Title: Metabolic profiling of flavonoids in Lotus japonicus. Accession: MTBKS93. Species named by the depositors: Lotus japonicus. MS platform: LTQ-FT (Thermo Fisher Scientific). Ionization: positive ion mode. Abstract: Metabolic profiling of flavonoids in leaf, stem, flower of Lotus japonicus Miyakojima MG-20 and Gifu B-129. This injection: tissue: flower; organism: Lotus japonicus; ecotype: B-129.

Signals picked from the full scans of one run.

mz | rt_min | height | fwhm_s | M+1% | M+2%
1202.289 | 33.11 | 4.8e4 | 2 | - | -
697.161 | 33.12 | 4.1e4 | 12 | 39 | -
1227.279 | 33.12 | 2.2e4 | 12 | - | -
250.208 | 33.13 | 3.1e4 | 3 | - | -
266.232 | 33.13 | 3.2e4 | 5 | - | -
260.113 | 33.15 | 2.1e4 | 7 | - | -
480.985 | 33.16 | 5.1e4 | 3 | - | -
644.260 | 33.16 | 1.8e4 | 8 | - | -
1118.675 | 33.17 | 2.4e4 | 5 | - | -
271.188 | 33.18 | 3.2e4 | 7 | - | -
272.192 | 33.19 | 4.0e4 | 3 | - | -
207.158 | 33.23 | 1.1e5 | 5 | - | -
277.138 | 33.23 | 5.1e4 | 3 | - | -
1101.655 | 33.24 | 1.8e4 | 10 | - | -
811.919 | 33.27 | 1.7e4 | 28 | - | -
249.206 | 33.29 | 4.0e4 | 8 | - | -
260.113 | 33.29 | 1.9e4 | 5 | - | -
562.843 | 33.29 | 1.6e4 | 35 | - | -
786.281 | 33.30 | 1.7e4 | 8 | - | -
378.035 | 33.32 | 6.2e4 | 22 | - | -
249.206 | 33.35 | 3.9e4 | 5 | - | -
266.232 | 33.35 | 3.1e4 | 14 | - | -
551.857 | 33.39 | 2.3e4 | 3 | - | -
304.096 | 33.39 | 2.2e4 | 4 | - | -
481.097 | 33.40 | 3.1e4 | 26 | - | -
562.334 | 33.41 | 1.8e4 | 51 | - | -
550.848 | 33.41 | 1.6e4 | 10 | - | -
810.395 | 33.42 | 1.1e5 | 3 | - | -
628.159 | 33.45 | 3.3e4 | 9 | - | -
266.232 | 33.45 | 2.9e4 | 4 | - | -
252.087 | 33.45 | 1.1e5 | 3 | - | -
627.155 | 33.49 | 1.0e5 | 9 | - | -
756.322 | 33.49 | 3.0e4 | 27 | 38 | -
271.188 | 33.49 | 2.7e4 | 4 | - | -
376.038 | 33.51 | 7.0e4 | 37 | - | -
492.062 | 33.52 | 2.0e4 | 5 | 61 | -
994.111 | 33.55 | 1.8e4 | 13 | - | -
260.113 | 33.55 | 1.7e4 | 6 | - | -
814.960 | 33.56 | 3.4e4 | 5 | - | -
378.035 | 33.57 | 6.1e4 | 10 | - | -
991.111 | 33.57 | 5.9e4 | 12 | - | -
467.111 | 33.57 | 4.8e4 | 14 | 30 | -
303.050 | 33.57 | 3.3e4 | 7 | - | -
266.232 | 33.57 | 2.9e4 | 9 | - | -
1417.250 | 33.57 | 1.7e4 | 6 | 67 | -
948.171 | 33.58 | 1.1e5 | 11 | 83 | -
1180.219 | 33.58 | 5.9e4 | 10 | 110 | -
233.053 | 33.58 | 4.6e4 | 11 | - | -
475.590 | 33.58 | 3.9e4 | 7 | 49 | -
465.113 | 33.58 | 3.6e4 | 13 | 27 | 102
271.188 | 33.58 | 3.4e4 | 6 | 17 | -
249.206 | 33.60 | 4.1e4 | 4 | - | -
993.107 | 33.60 | 3.2e4 | 13 | - | -
1412.769 | 33.60 | 2.6e4 | 10 | - | -
488.088 | 33.60 | 2.4e4 | 15 | - | -
717.127 | 33.60 | 2.2e4 | 13 | - | -
1448.214 | 33.60 | 1.7e4 | 11 | - | -
380.033 | 33.61 | 7.6e4 | 3 | - | -
1074.379 | 33.62 | 3.3e4 | 13 | 34 | -
929.198 | 33.62 | 3.1e4 | 11 | - | -
815.990 | 33.62 | 3.2e4 | 11 | - | -
376.038 | 33.63 | 6.1e4 | 7 | - | -
475.591 | 33.63 | 3.8e4 | 6 | - | -
995.107 | 33.63 | 2.7e4 | 12 | - | -
949.675 | 33.63 | 2.2e4 | 11 | - | -
1447.211 | 33.63 | 2.1e4 | 12 | - | -
1412.267 | 33.63 | 1.7e4 | 10 | 130 | -
716.124 | 33.65 | 7.0e4 | 14 | 74 | -
953.186 | 33.65 | 5.9e4 | 14 | - | -
951.151 | 33.65 | 4.7e4 | 13 | - | -
992.114 | 33.65 | 3.0e4 | 12 | - | -
946.225 | 33.65 | 1.8e4 | 12 | - | -
1073.376 | 33.66 | 5.1e4 | 16 | - | -
249.206 | 33.66 | 3.6e4 | 4 | - | -
967.154 | 33.66 | 3.1e4 | 13 | - | -
503.058 | 33.67 | 1.9e4 | 5 | - | -
271.188 | 33.68 | 3.1e4 | 5 | - | -
266.232 | 33.68 | 3.0e4 | 7 | - | -
484.076 | 33.68 | 2.8e4 | 14 | - | -
781.155 | 33.71 | 4.0e4 | 3 | 61 | -
1013.703 | 33.71 | 3.3e4 | 3 | - | -
1113.179 | 33.71 | 2.9e4 | 5 | 58 | -
1121.174 | 33.71 | 2.6e4 | 5 | - | -
625.176 | 33.72 | 4.5e4 | 7 | 34 | -
846.187 | 33.72 | 4.1e4 | 4 | 76 | -
271.188 | 33.72 | 2.9e4 | 8 | - | -
1078.236 | 33.72 | 2.5e4 | 4 | - | -
549.107 | 33.72 | 1.8e4 | 3 | - | -
380.032 | 33.75 | 7.2e4 | 3 | - | -
1244.247 | 33.76 | 3.6e4 | 17 | - | -
614.139 | 33.76 | 3.4e4 | 6 | - | -
1203.438 | 33.76 | 3.0e4 | 19 | - | -
1251.238 | 33.76 | 2.8e4 | 18 | 76 | -
606.156 | 33.76 | 2.1e4 | 19 | - | -
1143.265 | 33.76 | 1.8e4 | 4 | 120 | -
595.127 | 33.76 | 1.8e4 | 4 | - | -
298.084 | 33.77 | 9.7e4 | 11 | - | -
1213.312 | 33.77 | 8.0e4 | 18 | - | -
249.206 | 33.77 | 3.9e4 | 7 | - | -
1227.280 | 33.77 | 3.4e4 | 17 | - | -
266.232 | 33.79 | 2.8e4 | 4 | - | -
550.849 | 33.80 | 2.0e4 | 46 | - | -
235.180 | 33.80 | 2.0e4 | 5 | - | -
433.113 | 33.82 | 5.9e4 | 13 | - | -
298.585 | 33.82 | 1.9e4 | 14 | - | -
1189.324 | 33.83 | 9.7e4 | 10 | 48 | 18
1214.315 | 33.83 | 2.6e4 | 17 | - | -
260.113 | 33.83 | 1.7e4 | 3 | - | -
298.587 | 33.83 | 1.7e4 | 13 | - | -
757.218 | 33.85 | 7.0e4 | 11 | 40 | -
1208.746 | 33.86 | 2.7e4 | 3 | - | -
818.982 | 33.89 | 3.9e4 | 32 | 39 | -
663.153 | 33.89 | 3.2e4 | 13 | 35 | -
605.654 | 33.89 | 3.0e4 | 18 | - | -
1204.442 | 33.89 | 2.0e4 | 12 | - | -
816.985 | 33.91 | 7.6e4 | 32 | - | -
641.158 | 33.91 | 5.9e4 | 7 | 26 | -
912.221 | 33.91 | 3.6e4 | 16 | - | -
1228.283 | 33.91 | 2.1e4 | 18 | - | -
1231.803 | 33.91 | 1.7e4 | 6 | - | -
260.113 | 33.91 | 1.7e4 | 7 | - | -
1208.297 | 33.92 | 4.8e4 | 16 | 117 | -
320.586 | 33.92 | 3.7e4 | 9 | 21 | -
249.206 | 33.92 | 3.6e4 | 8 | - | -
266.232 | 33.92 | 3.3e4 | 12 | - | -
1257.311 | 33.92 | 2.5e4 | 11 | - | -
1253.237 | 33.92 | 2.2e4 | 7 | - | -
622.627 | 33.92 | 2.2e4 | 8 | - | -
320.583 | 33.92 | 1.9e4 | 10 | 40 | -
250.210 | 33.93 | 3.8e4 | 4 | - | -
814.988 | 33.94 | 8.1e4 | 32 | - | -
812.991 | 33.94 | 3.4e4 | 21 | - | -
633.121 | 33.94 | 2.7e4 | 19 | - | -
817.989 | 33.94 | 2.6e4 | 10 | - | -
479.118 | 33.94 | 1.8e4 | 10 | - | -
317.063 | 33.95 | 3.3e4 | 3 | - | -
911.218 | 33.95 | 7.5e4 | 16 | 86 | -
1243.243 | 33.95 | 5.3e4 | 18 | - | -
271.188 | 33.95 | 2.9e4 | 7 | - | -
813.245 | 33.95 | 2.3e4 | 8 | - | -
622.126 | 33.95 | 2.3e4 | 12 | - | -
816.958 | 33.96 | 4.1e4 | 4 | - | -
207.161 | 34.00 | 7.6e4 | 4 | - | -
614.641 | 34.00 | 3.2e4 | 9 | - | -
272.190 | 34.01 | 2.3e4 | 5 | - | -
249.206 | 34.02 | 3.6e4 | 5 | - | -
674.134 | 34.03 | 1.7e4 | 4 | - | -
271.188 | 34.03 | 3.2e4 | 8 | - | -
260.113 | 34.03 | 1.8e4 | 5 | - | -
207.157 | 34.06 | 8.9e4 | 3 | - | -
266.232 | 34.06 | 3.0e4 | 5 | - | -
1103.652 | 34.07 | 3.6e4 | 6 | - | -
466.107 | 34.07 | 2.2e4 | 3 | - | -
249.206 | 34.10 | 3.7e4 | 4 | - | -
260.113 | 34.10 | 1.9e4 | 6 | - | -
266.232 | 34.11 | 3.1e4 | 6 | - | -
380.032 | 34.13 | 2.3e4 | 20 | - | -
810.396 | 34.14 | 6.4e4 | 4 | - | -
1127.692 | 34.14 | 1.8e4 | 8 | - | -
495.113 | 34.14 | 1.7e4 | 10 | - | -
647.158 | 34.16 | 1.8e4 | 9 | - | -
534.214 | 34.17 | 4.9e4 | 4 | - | -
1189.279 | 34.18 | 3.9e4 | 6 | - | -
272.191 | 34.18 | 3.3e4 | 4 | - | -
1241.316 | 34.19 | 3.0e4 | 7 | 91 | 29
312.589 | 34.19 | 2.9e4 | 7 | 19 | -
911.218 | 34.20 | 6.9e4 | 13 | 57 | -
298.084 | 34.20 | 5.8e4 | 6 | - | -
249.206 | 34.20 | 4.0e4 | 5 | - | -
634.653 | 34.20 | 3.8e4 | 14 | 57 | -
1244.246 | 34.20 | 1.7e4 | 13 | - | -
450.111 | 34.21 | 5.0e4 | 9 | - | -
611.291 | 34.21 | 3.0e4 | 3 | - | -
266.232 | 34.22 | 2.9e4 | 4 | - | -
1212.309 | 34.24 | 8.7e4 | 13 | - | -
1208.297 | 34.24 | 3.7e4 | 12 | 82 | -
271.188 | 34.24 | 3.3e4 | 10 | - | -
207.158 | 34.25 | 9.0e4 | 4 | - | -
380.032 | 34.25 | 8.4e4 | 3 | - | -
594.663 | 34.25 | 2.6e4 | 12 | 28 | -
1335.381 | 34.25 | 2.1e4 | 11 | 78 | -
1251.237 | 34.25 | 1.9e4 | 11 | 53 | 68
1227.279 | 34.25 | 1.8e4 | 13 | 85 | -
1126.646 | 34.26 | 3.2e4 | 4 | - | -
635.234 | 34.26 | 1.9e4 | 9 | - | -
596.157 | 34.27 | 9.9e4 | 10 | - | -
378.035 | 34.27 | 6.7e4 | 35 | - | -
887.281 | 34.27 | 3.3e4 | 7 | - | -
481.092 | 34.28 | 9.2e4 | 3 | - | -
377.040 | 34.28 | 6.7e4 | 3 | - | -
911.720 | 34.28 | 5.9e4 | 11 | - | -
1139.614 | 34.29 | 3.0e4 | 4 | - | -
298.085 | 34.30 | 6.0e4 | 4 | - | -
815.991 | 34.30 | 2.1e4 | 18 | - | -
260.113 | 34.30 | 1.7e4 | 7 | - | -
250.208 | 34.31 | 3.5e4 | 3 | - | -
1208.799 | 34.31 | 4.7e4 | 11 | - | -
1243.243 | 34.31 | 3.0e4 | 14 | - | -
1211.257 | 34.31 | 1.8e4 | 4 | - | -
321.146 | 34.32 | 1.8e4 | 3 | - | -
